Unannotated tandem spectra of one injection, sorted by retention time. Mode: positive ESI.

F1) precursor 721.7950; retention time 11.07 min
```text
158.9633		100
166.1708		45
182.2345		38
203.0570		39
285.2775		41
291.1917		49
441.2441		81
495.2970		76
517.1555		38
521.3205		43
522.3725		38
528.2970		40
685.4406		44
718.6090		43
718.8060		57
719.5533		45
719.6579		42
719.8137		44
```

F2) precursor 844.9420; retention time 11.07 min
```text
226.9539		12
413.2657		81
414.2712		24
427.2838		10
441.2903		10
442.3005		10
455.3102		100
456.3175		14
457.3157		12
772.5126		10
773.5044		17
773.5393		12
774.5161		12
776.5344		11
777.5479		13
778.5116		8
841.5828		8
842.5837		14
```

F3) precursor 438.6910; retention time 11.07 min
```text
74.1045		72
212.1074		69
214.2457		72
253.8775		72
284.3440		74
310.7815		100
315.1566		70
327.1995		80
357.3538		80
366.0959		76
436.2356		80
436.5037		65
```

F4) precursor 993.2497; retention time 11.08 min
```text
121.1083		4
188.1293		4
226.9506		7
278.2168		4
362.9247		5
389.1784		4
430.9071		4
455.3112		35
456.3207		12
542.8810		4
560.5000		100
561.5007		44
562.5005		12
563.4936		6
571.4390		7
592.4214		4
665.9362		4
991.6368		8
```

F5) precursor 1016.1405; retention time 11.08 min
```text
226.9619		4
319.7271		4
335.2255		4
401.1796		4
455.3128		15
456.3160		8
519.2800		4
581.4734		100
582.4053		4
582.4759		40
583.4862		17
585.4291		5
585.4840		4
703.4849		6
704.4830		6
745.4875		7
750.5756		5
1013.6768		5
```

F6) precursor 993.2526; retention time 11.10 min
```text
243.9416		4
441.2983		7
455.3134		24
456.3198		12
457.3185		6
505.2419		4
545.8472		4
560.5002		100
561.5004		69
562.4604		4
562.5056		10
563.5164		8
563.9255		4
567.4623		5
581.4798		8
791.5145		5
841.6842		4
991.6328		6
```

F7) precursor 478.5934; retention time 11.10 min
```text
125.1398		13
149.0215		25
168.0356		15
256.2607		11
268.9323		13
275.1674		11
289.1757		12
295.1824		13
307.1960		12
327.2244		13
337.1650		12
339.1520		11
433.2003		12
433.3291		20
434.3392		22
441.2980		100
455.3099		15
476.2944		13
```

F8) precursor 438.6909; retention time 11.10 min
```text
150.9238		82
156.2005		70
163.1449		76
171.8148		70
179.7794		88
215.2574		57
243.1187		67
270.3144		69
301.1679		61
305.0375		67
315.1534		100
354.0060		82
376.2313		58
385.9580		61
392.3816		58
422.4213		91
423.4448		58
425.2234		63
```

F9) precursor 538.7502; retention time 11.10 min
```text
203.1079		5
236.2356		10
252.2663		17
256.2626		6
264.2674		100
265.2722		51
266.2728		5
282.2769		15
441.2784		5
490.4931		9
497.2744		6
502.4909		13
503.5010		7
520.5078		96
521.5133		37
522.5074		6
536.5730		6
536.6119		9
```

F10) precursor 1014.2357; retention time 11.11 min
```text
226.9507		4
329.1782		3
335.2350		3
430.9273		3
444.2996		3
452.9268		3
455.3121		12
467.5429		4
577.5019		4
578.3151		3
578.4587		3
581.4754		100
581.6439		4
582.4788		44
583.4798		18
587.4028		3
703.4794		5
795.5728		3
```

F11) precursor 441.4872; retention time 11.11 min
```text
132.9879		10
141.1597		8
152.0333		8
158.9583		7
199.0758		7
199.1572		10
314.2182		8
329.1785		8
340.7629		8
355.8845		8
373.7693		7
380.4232		9
388.3192		10
420.5180		8
422.4346		10
437.2359		19
438.5014		100
439.5051		77
```

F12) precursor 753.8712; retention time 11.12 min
```text
184.8846		27
320.8722		28
322.2404		29
460.1166		28
468.3870		27
509.4149		29
529.2944		29
535.2625		31
687.3177		43
689.4112		28
690.3049		28
709.3834		84
710.3853		35
710.6116		29
711.3890		71
712.3829		34
714.5157		29
751.5259		100
```

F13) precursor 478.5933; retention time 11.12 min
```text
141.1597		14
149.0192		31
150.0232		17
177.1188		16
225.0772		15
228.2329		17
232.1140		16
236.2400		19
251.0257		15
275.1599		27
276.1779		15
289.1766		15
290.1818		15
292.2872		14
373.0195		15
434.3313		21
441.2967		100
475.3347		15
```

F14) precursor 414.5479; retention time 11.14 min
```text
149.0210		66
173.1272		64
190.9019		66
217.1071		81
245.0656		71
306.2421		97
371.1556		66
404.7755		100
412.1147		85
412.2960		66
```

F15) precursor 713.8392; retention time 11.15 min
```text
149.0988		25
216.9254		30
226.9515		41
233.1920		24
277.1729		50
294.9303		37
323.2134		27
367.3542		25
382.2513		24
411.2184		25
456.3151		25
480.2317		26
482.3533		25
704.9700		24
710.5004		40
710.5920		30
711.4256		31
711.5361		100
```

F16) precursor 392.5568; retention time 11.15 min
```text
130.1582		100
137.0949		45
149.0212		94
184.1741		60
188.9330		37
196.1642		48
198.1877		52
212.2026		41
226.2196		41
240.2364		65
296.3057		45
310.3123		41
318.7500		38
321.1312		43
325.0190		36
354.9774		51
377.3255		52
```

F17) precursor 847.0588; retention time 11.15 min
```text
359.2642		12
360.2719		11
413.2666		26
414.2730		12
414.3713		100
415.3768		31
430.9158		14
441.2976		9
455.3160		80
456.3170		29
497.3177		13
543.2932		39
544.2977		16
545.3068		33
843.5666		17
844.0811		15
844.5835		15
845.0820		11
```

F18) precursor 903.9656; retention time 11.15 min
```text
226.9498		11
455.3125		34
456.3096		13
467.5354		16
468.3163		8
468.5424		15
469.3284		31
470.3333		10
471.2892		100
471.3701		8
472.2914		30
473.2944		22
475.2908		9
537.2529		10
538.2527		10
565.2399		13
625.2684		9
626.2723		11
```

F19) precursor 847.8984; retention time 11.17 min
```text
203.0566		12
226.9529		12
243.0856		14
343.3660		11
413.2704		36
414.3718		100
455.3162		78
456.3173		27
543.2946		50
544.2943		28
545.3102		61
546.3166		36
711.5412		11
844.5773		23
845.0742		20
845.5231		12
845.5970		16
846.0902		15
```

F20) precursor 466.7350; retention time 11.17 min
```text
223.0853		70
271.2815		67
275.1627		55
377.1985		70
381.1624		59
420.3359		51
427.2382		87
427.2784		62
428.2794		55
429.2890		52
436.3472		67
446.5146		57
463.3013		58
463.4499		52
464.2976		100
464.4522		51
464.5165		57
464.7138		61
```

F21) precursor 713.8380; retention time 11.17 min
```text
136.0324		28
148.9289		31
166.0637		24
173.1222		25
218.1466		24
226.9510		32
279.1459		26
455.3066		29
474.3765		26
488.3950		24
519.4450		26
575.2973		26
647.6111		24
651.2064		26
698.3769		24
711.4348		65
711.4774		36
711.5366		100
```

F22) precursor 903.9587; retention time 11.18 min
```text
226.9501		11
455.3146		69
456.3207		35
467.5359		12
468.5432		11
469.3305		64
470.3330		30
471.2874		100
472.2872		54
473.2874		20
474.2954		16
538.2555		16
539.2610		11
547.2393		11
565.2502		26
607.2512		10
625.2704		19
626.2744		14
```

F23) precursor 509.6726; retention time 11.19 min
```text
158.9636		20
258.2658		19
270.3118		19
273.0406		20
318.7952		19
441.2948		69
442.3011		28
469.3290		100
470.3296		29
484.4225		20
488.0732		19
490.4764		18
493.5351		21
501.0387		19
506.5662		28
507.3280		55
507.4411		23
507.5448		22
```

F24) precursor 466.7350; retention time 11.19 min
```text
149.0222		56
199.1239		57
200.2318		58
212.2295		47
227.2352		46
242.2421		48
242.2857		53
296.0727		47
307.2283		49
329.1791		91
376.9236		64
382.3593		47
399.1701		62
419.3119		53
434.4034		49
453.3516		48
463.7784		48
464.3099		100
```

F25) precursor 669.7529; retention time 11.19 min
```text
185.0799		42
189.1600		42
226.9503		81
235.1304		75
263.1203		54
279.2704		46
362.9229		44
367.2968		43
441.3111		42
455.3706		47
457.3275		62
551.2828		42
582.7179		47
599.4319		42
666.5879		52
667.4100		55
667.4669		100
667.4990		68
```

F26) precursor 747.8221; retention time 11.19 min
```text
165.1237		25
243.9485		27
347.2109		25
456.3164		25
468.2703		34
469.2709		30
473.3087		25
495.7169		27
497.3101		41
521.3085		32
702.7208		25
709.3798		100
710.3877		30
711.3790		30
744.8421		30
745.4120		27
745.4855		43
746.0862		28
```

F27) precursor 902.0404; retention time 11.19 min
```text
226.9525		9
329.1703		9
455.3130		100
456.3163		46
466.5324		52
467.3102		25
467.5345		32
468.5412		17
469.3289		70
470.3325		34
471.2874		66
472.2897		9
538.2554		12
539.2601		14
565.2424		16
607.2523		15
625.2623		14
626.2796		13
```

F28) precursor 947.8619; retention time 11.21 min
```text
242.9173		44
246.1159		48
264.9370		50
362.9464		48
422.2745		43
455.3154		61
466.5370		47
509.4500		59
510.4633		62
518.4176		100
519.3624		55
520.3643		61
536.3081		47
631.7460		47
747.5117		88
801.6128		45
882.5925		45
945.6079		62
```

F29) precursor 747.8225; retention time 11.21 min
```text
97.0263		45
313.2686		75
402.2923		38
445.2777		35
455.3103		35
467.2629		65
493.2747		82
494.2754		46
495.2899		90
496.2932		35
709.3764		100
710.3920		49
744.6120		41
745.4150		36
745.4854		49
745.5244		34
745.5601		38
745.6032		52
```

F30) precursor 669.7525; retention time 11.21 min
```text
115.1098		24
144.0898		25
226.9481		30
235.1295		100
299.2168		25
342.7788		31
380.4077		26
391.2538		27
397.9815		32
538.6239		31
603.5486		26
660.1360		25
666.4005		25
666.5499		49
666.9949		29
667.4009		36
667.4955		77
667.5488		28
```

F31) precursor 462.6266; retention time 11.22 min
```text
127.1519		76
144.1017		80
147.0813		75
198.7699		88
223.0577		64
226.9799		100
240.2605		81
242.2901		98
243.1158		95
256.9686		68
270.3113		71
325.9049		68
402.3362		68
420.3426		66
436.7989		68
460.2276		66
460.4066		83
460.6973		71
```

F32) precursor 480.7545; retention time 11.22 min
```text
100.1180		10
149.0228		40
198.2344		6
216.9307		7
235.0304		7
254.1439		7
261.0388		8
275.1529		10
370.4414		6
383.0826		6
415.3720		7
433.3278		17
441.1096		7
441.2968		100
442.2989		10
444.4719		6
466.4726		6
478.5359		6
```

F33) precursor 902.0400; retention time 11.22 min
```text
329.1674		9
362.9210		6
455.3131		100
456.3151		21
466.5333		31
467.3055		8
467.5374		20
469.3270		69
470.3299		28
471.2885		29
471.3408		9
472.2857		11
473.2860		6
538.2527		6
539.2571		9
540.2646		7
625.2714		22
626.2774		7
```

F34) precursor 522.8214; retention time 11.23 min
```text
184.8909		6
226.9512		5
250.2520		19
270.3125		4
442.3099		4
455.3122		100
456.3118		39
457.3130		6
458.3214		4
479.3371		4
480.5157		6
490.4546		4
497.3432		4
508.4585		5
508.5037		4
509.4805		4
511.1095		4
520.5727		7
```

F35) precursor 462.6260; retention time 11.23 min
```text
158.9653		41
165.0878		33
199.1266		35
206.9966		35
218.9198		42
226.9515		61
231.1907		34
241.2056		32
293.1764		33
294.8174		43
365.1566		34
452.8051		32
456.3167		80
456.3731		33
457.7812		34
458.3412		38
459.9673		53
460.4190		100
```

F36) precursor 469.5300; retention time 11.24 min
```text
214.2519		7
242.2807		5
265.9586		5
317.1709		8
336.9211		6
357.1437		6
384.9901		6
425.4583		5
427.2809		7
445.3330		5
466.2993		7
466.5352		100
467.3087		12
467.3676		5
467.4064		6
467.4365		7
467.5357		58
467.7850		7
```

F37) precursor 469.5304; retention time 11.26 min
```text
175.0109		4
200.9467		4
213.1671		4
254.1477		3
268.3005		3
336.9288		3
408.2300		3
428.2873		5
433.3178		3
441.2993		5
466.3266		4
466.3957		6
466.5365		100
466.8149		4
467.2554		4
467.3114		10
467.3659		7
467.5365		65
```

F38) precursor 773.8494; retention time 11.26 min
```text
189.0836		23
226.9505		27
313.2801		22
337.1096		22
343.2404		22
345.1231		21
430.9187		27
485.2641		19
494.5793		24
497.3087		35
519.2878		27
566.8877		26
634.8765		24
709.4827		39
770.4906		39
771.4987		100
771.6013		34
771.9727		22
```

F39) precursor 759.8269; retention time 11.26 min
```text
216.9167		33
227.9679		36
236.1489		33
291.1223		33
314.2755		50
327.0671		35
485.3080		35
497.3053		100
500.3890		50
503.2561		97
642.9149		35
727.5228		34
755.6159		35
756.5392		90
756.9585		39
757.5073		34
757.5679		37
757.6224		42
```

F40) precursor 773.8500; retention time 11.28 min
```text
174.1234		11
226.9528		16
313.2769		33
339.2919		13
343.8669		11
354.2763		12
430.9153		15
498.8970		22
542.9882		13
566.8867		17
640.6001		11
734.1379		16
770.4824		18
770.5222		11
771.3068		12
771.4976		100
771.6005		27
771.7696		12
```

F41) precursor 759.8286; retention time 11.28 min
```text
103.0381		44
131.0652		46
239.2312		62
250.9408		39
277.1858		46
281.1722		37
352.8059		38
377.2401		57
497.3110		91
498.3096		51
503.2635		100
504.2627		67
517.2895		40
756.5446		55
756.5961		43
756.6429		45
757.0313		61
757.5438		77
```

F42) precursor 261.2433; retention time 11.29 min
```text
178.9829		67
226.8722		77
259.2963		100
```

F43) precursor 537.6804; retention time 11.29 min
```text
108.0794		14
122.0992		15
142.9385		16
144.9343		14
172.8601		14
213.1609		13
428.5008		17
434.3947		14
441.2933		50
455.3150		22
457.3171		22
469.3310		100
470.3306		26
471.7829		18
490.4937		14
492.5529		15
535.0284		15
535.3261		18
```

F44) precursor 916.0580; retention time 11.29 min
```text
329.1662		12
441.3149		7
455.3193		15
466.5396		17
467.3169		9
469.3305		100
470.3318		27
471.2935		21
471.3368		8
472.2924		7
481.5515		11
485.3053		7
487.3111		10
494.5621		12
494.6045		12
495.5717		10
748.5110		7
913.6847		10
```

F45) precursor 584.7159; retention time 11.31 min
```text
111.1145		37
189.1572		36
266.2832		39
337.2682		42
391.2584		37
409.2594		42
421.4291		49
427.3484		36
431.0545		37
458.9784		36
534.5132		39
563.6812		39
564.5280		43
569.4169		40
581.4263		36
582.4044		100
582.6164		53
582.9006		90
```

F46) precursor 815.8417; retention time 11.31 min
```text
243.0882		14
287.1766		12
299.1656		9
319.2203		10
469.2826		15
470.2802		9
495.2915		10
509.3394		9
522.3655		14
555.4299		9
593.5367		9
651.4285		9
657.3485		9
747.5040		100
748.5070		58
749.5106		32
813.5872		9
813.6519		12
```

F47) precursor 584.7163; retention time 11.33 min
```text
157.0813		28
206.1343		25
278.2881		42
313.2730		36
380.2340		29
387.2151		27
409.2597		25
438.2859		25
447.2966		26
525.2748		28
554.3911		27
555.3412		26
564.5359		38
574.9101		26
581.4586		37
582.3994		100
582.5848		27
582.9012		42
```

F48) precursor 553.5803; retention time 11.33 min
```text
109.0997		6
244.2128		4
260.2344		13
278.2457		5
279.2506		6
441.2209		8
442.2171		5
455.3134		5
456.3153		4
497.2805		100
498.2829		26
499.2856		8
532.4731		7
533.4802		6
550.4778		5
550.6357		11
551.3480		7
551.6297		8
```

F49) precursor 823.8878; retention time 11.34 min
```text
230.0094		43
245.1497		32
267.2064		40
376.1901		31
455.3052		29
469.3297		48
521.3051		91
522.3173		37
535.3052		33
543.3007		36
544.2958		43
545.3014		29
569.3509		30
655.4781		51
656.4320		30
757.4785		37
819.6196		40
821.5905		100
```

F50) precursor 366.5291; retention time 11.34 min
```text
97.0990		37
100.0765		41
111.1167		38
121.1020		37
125.0986		38
125.1380		49
153.1299		41
156.1339		67
198.1832		64
212.1968		58
228.9603		38
237.2222		37
240.2364		40
282.2806		57
310.3107		59
331.3394		49
349.3436		100
350.3528		82
```

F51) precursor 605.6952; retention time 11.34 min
```text
124.1029		8
164.9269		8
287.1735		9
360.1058		9
441.2888		8
469.3284		48
470.3315		20
520.5768		10
537.4505		100
538.4539		50
539.4557		16
559.3013		9
559.4182		17
572.9175		8
588.4966		10
602.4728		22
603.4078		23
603.4774		22
```

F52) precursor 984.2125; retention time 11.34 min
```text
183.1252		3
185.0421		4
226.9545		9
455.3156		5
466.5381		4
469.3314		15
470.3354		7
497.2810		6
519.3038		4
537.0423		3
537.4507		100
538.4503		39
539.4582		5
550.5498		4
568.8430		4
911.6123		4
980.7017		5
982.6861		4
```

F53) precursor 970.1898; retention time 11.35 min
```text
170.0956		6
226.9527		15
437.2908		6
438.5086		6
441.3009		9
455.3193		14
469.3316		9
497.2801		7
522.5952		10
525.3068		8
537.4506		100
538.4518		54
539.4539		8
552.4050		7
765.5574		7
902.6530		7
967.6968		7
968.6301		9
```

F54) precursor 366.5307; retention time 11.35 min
```text
109.1012		23
156.1337		24
165.1645		22
168.1469		24
226.0907		25
226.2143		27
227.9646		26
252.2350		28
268.2611		24
282.2764		28
282.3147		24
301.1479		24
323.1417		24
326.3376		30
331.3332		100
349.3462		76
350.3446		41
351.3462		24
```

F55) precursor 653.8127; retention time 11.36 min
```text
185.0527		58
185.1367		41
213.1349		55
224.0578		45
235.1346		50
411.3513		41
434.9094		43
485.3864		41
485.8029		43
584.4628		100
586.5103		63
603.4871		41
621.4861		49
637.4565		41
650.5076		66
650.5599		53
651.5037		67
651.5737		43
```

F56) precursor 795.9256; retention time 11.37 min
```text
146.1178		15
158.9610		16
227.1957		15
255.9779		14
327.2360		16
353.1537		15
365.1389		23
441.3026		35
441.3450		34
442.3466		19
443.3511		16
497.3111		16
516.3104		15
615.1033		20
664.9363		17
694.5038		19
695.4864		23
793.5486		100
```

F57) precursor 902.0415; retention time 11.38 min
```text
455.3143		90
456.3173		27
457.3203		7
466.5284		3
469.3303		100
470.3344		33
471.3419		6
503.2473		4
537.2521		4
538.2593		6
565.2446		13
566.2501		3
581.2769		3
607.2543		7
625.2668		7
626.2669		4
765.5551		4
885.5696		4
```

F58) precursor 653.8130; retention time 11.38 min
```text
158.9686		67
161.1285		62
164.0387		58
167.1447		60
242.9239		69
268.2350		77
287.2239		59
357.2001		59
361.2809		60
387.3049		60
433.3546		75
447.9151		60
455.3110		70
526.4243		59
565.7667		62
651.4567		100
651.5088		96
651.9113		64
```

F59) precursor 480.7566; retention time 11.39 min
```text
109.0622		10
123.1161		12
197.1212		10
208.1647		11
240.2702		14
242.2823		11
243.2869		12
256.3011		19
304.1943		14
307.1968		10
315.1612		11
344.0516		13
413.2585		12
441.2972		100
442.3007		26
443.3080		9
```

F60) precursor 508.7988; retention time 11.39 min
```text
172.1160		7
256.2582		3
270.3151		3
301.9994		3
315.1577		3
319.0223		3
329.8509		3
330.0027		3
365.3620		3
430.2865		3
439.1483		3
441.2967		10
453.8092		3
468.1923		3
469.3305		100
470.1774		3
470.3318		21
471.3325		5
```

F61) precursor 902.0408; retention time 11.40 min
```text
453.3950		3
455.3134		76
456.3174		28
457.3188		8
466.5410		4
469.3300		100
470.3317		34
471.3356		5
503.2476		4
538.2547		10
565.2462		8
566.2487		5
581.2806		3
607.2625		4
625.2670		8
626.2693		7
766.5619		3
899.6970		3
```

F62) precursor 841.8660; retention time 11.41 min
```text
217.1098		11
226.9506		12
286.1422		9
393.3012		9
403.3271		9
455.3167		10
469.3282		11
493.2772		21
675.5533		10
711.5549		10
773.5191		100
774.5186		76
775.5223		23
796.5070		8
838.5987		12
839.5240		21
839.5699		14
839.6732		15
```

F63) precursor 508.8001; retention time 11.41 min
```text
256.3058		2
301.9850		3
318.0069		3
320.0086		3
441.2993		5
469.1875		2
469.3287		100
470.1843		3
470.3344		40
471.3330		7
```

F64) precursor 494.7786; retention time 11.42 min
```text
141.1629		10
142.1694		9
149.0200		11
226.9519		29
242.2816		14
243.2935		8
289.1778		21
355.3379		8
362.9247		8
383.3198		7
447.3464		19
455.3118		100
456.3156		42
457.3266		13
461.3548		7
492.2967		9
492.3626		12
492.5480		8
```

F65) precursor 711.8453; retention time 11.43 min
```text
191.1819		56
221.2010		78
258.2139		60
263.1280		76
267.1112		58
270.1638		64
340.0870		56
362.9322		58
449.4102		64
543.4091		60
551.3560		64
575.4761		59
647.4238		70
655.3638		68
693.5128		56
708.5593		84
709.4843		65
709.5726		100
```

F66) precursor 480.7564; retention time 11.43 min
```text
141.1548		10
149.0245		10
163.0941		11
242.9201		8
257.2715		8
423.7515		9
433.3245		10
434.8336		12
440.3364		10
441.2957		100
442.2996		40
443.3019		11
444.9583		8
456.0617		10
473.9844		8
478.4092		9
478.7182		10
479.2444		10
```

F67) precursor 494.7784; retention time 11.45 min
```text
141.1626		11
149.0238		11
226.8630		11
226.9513		42
229.8369		9
242.2825		13
270.3121		22
282.7528		9
362.9200		15
427.8581		9
447.2241		11
447.3404		18
455.3134		100
456.3128		44
457.3205		13
487.1057		11
489.8060		9
492.5552		14
```

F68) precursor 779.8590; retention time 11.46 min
```text
118.0900		6
226.9485		8
243.1004		6
258.2110		6
313.2751		18
337.1036		11
491.2868		6
497.3195		12
560.4678		6
590.5100		6
711.5393		100
712.5419		59
712.6396		7
713.5378		9
715.3300		7
733.5234		10
776.5338		17
777.5459		47
```

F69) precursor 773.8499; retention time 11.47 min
```text
186.0499		18
226.9511		19
291.1249		19
326.8776		20
335.2535		18
491.2711		24
492.2693		26
495.2939		100
519.2936		45
521.3040		23
566.8906		20
711.5401		88
744.2923		20
770.5667		24
770.8377		17
771.4924		89
771.5804		55
773.8528		27
```

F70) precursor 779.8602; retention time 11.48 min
```text
147.0813		7
235.1342		7
333.2453		10
354.3471		9
455.2952		8
468.3052		8
496.4118		7
498.3467		7
646.4954		9
711.5389		100
712.5419		48
713.5405		18
714.5471		12
716.5704		8
733.5229		10
734.5228		11
776.5364		12
777.5465		46
```

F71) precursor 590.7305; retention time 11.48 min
```text
163.1425		55
247.2411		56
254.2422		60
283.3215		66
310.3116		66
311.2575		85
314.1395		68
320.8560		55
335.2594		73
409.2709		69
449.2672		62
525.2905		85
556.3674		60
564.3798		63
587.5051		82
588.4283		100
588.4772		69
590.7365		65
```

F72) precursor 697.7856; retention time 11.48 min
```text
183.1218		57
195.0673		79
249.1425		55
263.1245		57
269.2328		48
277.1656		54
290.1784		51
301.2165		54
349.2080		48
395.3303		53
455.2806		100
469.2875		49
502.7630		58
564.4980		61
628.5193		65
669.4841		52
694.5551		70
695.4601		63
```

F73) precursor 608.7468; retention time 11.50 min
```text
164.9196		34
185.1335		26
226.9481		27
229.1434		25
373.2461		25
381.2346		24
469.3252		79
470.3349		100
471.3355		24
476.7743		25
588.5471		37
590.4176		26
603.0460		25
605.5041		33
606.4401		41
606.5186		28
606.6625		40
606.9159		25
```

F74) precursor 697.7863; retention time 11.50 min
```text
133.0980		63
143.1096		72
179.1530		63
226.9539		58
234.1830		74
249.1553		63
259.1100		69
329.2072		63
341.7552		72
397.2393		58
414.2694		58
469.3174		64
487.3601		65
628.4939		79
635.4321		67
643.3467		58
695.5268		100
695.5656		79
```

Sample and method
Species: Cyanobacteria
Instrument: maXis
Preparation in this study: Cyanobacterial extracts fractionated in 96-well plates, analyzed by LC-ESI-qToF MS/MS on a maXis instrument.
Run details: method: LC-ESI-qToF MS/MS, maXis
Data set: Cyanobacteria
